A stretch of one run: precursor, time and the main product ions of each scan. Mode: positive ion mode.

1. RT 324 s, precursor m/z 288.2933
        mz     Height
=====================
  262.9366        100
  239.9481         75
  182.9350         70
  201.9035         68
  230.9351         64
  236.9150         64
  194.9115         61
  234.9355         59
  156.9473         57
  203.9134         57

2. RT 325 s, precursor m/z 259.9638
        mz     Height
=====================
  200.9273        100
  236.9463         93
  216.9305         77
  234.9470         60
   97.9885         59
  254.9517         57
  142.9859         52
  141.9454         50
  244.9465         50
  130.9994         50

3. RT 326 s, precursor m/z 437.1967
        mz     Height
=====================
  437.1993        100
  311.7125         15
  302.8827         14
   95.0130         13
  357.8928         13
  352.8900         13
  391.8511         13
  112.0914         13
  332.8501         13
  392.8484         13

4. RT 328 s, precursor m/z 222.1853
        mz     Height
=====================
  140.9613        100
  176.9796         93
  122.9483         78
  171.9606         68
  116.9318         63
  159.9686         57
  158.9686         55
  164.9326         53
  163.9628         47
  101.9542         45

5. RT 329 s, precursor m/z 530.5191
        mz     Height
=====================
  284.1289        100
  429.5150         71
  136.0749         68
  423.8132         67
  447.8465         67
  494.3153         62
  470.2611         61
  388.8666         60
  144.0779         58
  281.2011         56

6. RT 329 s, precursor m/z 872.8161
        mz     Height
=====================
  343.1978        100
  306.1524         82
  249.1256         72
  534.7691         40
  775.4500         39
  101.0759         38
  764.2350         35
  616.3555         34
  465.2896         34
  722.4067         34

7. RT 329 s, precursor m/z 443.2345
        mz     Height
=====================
  443.2335        100
  344.8503         26
  283.9847         17
  325.8864         17
  322.3358         16
  412.8272         16
  441.1541         15
  342.8400         15
  285.9568         14
  394.2737         14

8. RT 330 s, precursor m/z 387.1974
        mz     Height
=====================
  175.0160        100
  331.1313         34
  193.0263         20
  275.0711         18
  176.0229         14
  227.0535         14
  332.1430         13
  231.0807         11
  359.2495         11
  292.3631         10

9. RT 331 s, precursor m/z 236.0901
        mz     Height
=====================
  200.9302        100
  216.9366         67
  173.9350         65
  123.0377         65
  164.9237         63
  198.9143         62
  170.9651         61
  110.0673         60
  169.9232         60
  200.9516         59

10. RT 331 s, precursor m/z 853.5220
        mz     Height
=====================
  437.1971        100
  203.1028         20
  438.1964         16
  686.4729         15
  439.1931         10
  331.2021          9
  639.0870          8
  467.2406          8
  748.1562          8
  809.0304          8

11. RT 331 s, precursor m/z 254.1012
        mz     Height
=====================
  147.1181        100
  216.9274         92
  230.9709         83
  212.9595         75
  212.9277         69
  147.0361         66
  112.0935         60
  151.0303         57
  186.9188         55
   97.9932         54

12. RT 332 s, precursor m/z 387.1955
        mz     Height
=====================
  175.0169        100
  331.1331         56
  275.0673         45
  270.9341         29
  294.8730         29
  329.8830         28
  254.0342         27
  296.3649         26
  232.0883         26
  231.0799         25

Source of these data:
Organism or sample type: Homo sapiens
Mass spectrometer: maXis
Sample: method: maXis qTOF, positive mode; material: sputum; clinical group: cystic fibrosis; extract: ethyl acetate then methanol
Dataset: 4y longitudinal
MassIVE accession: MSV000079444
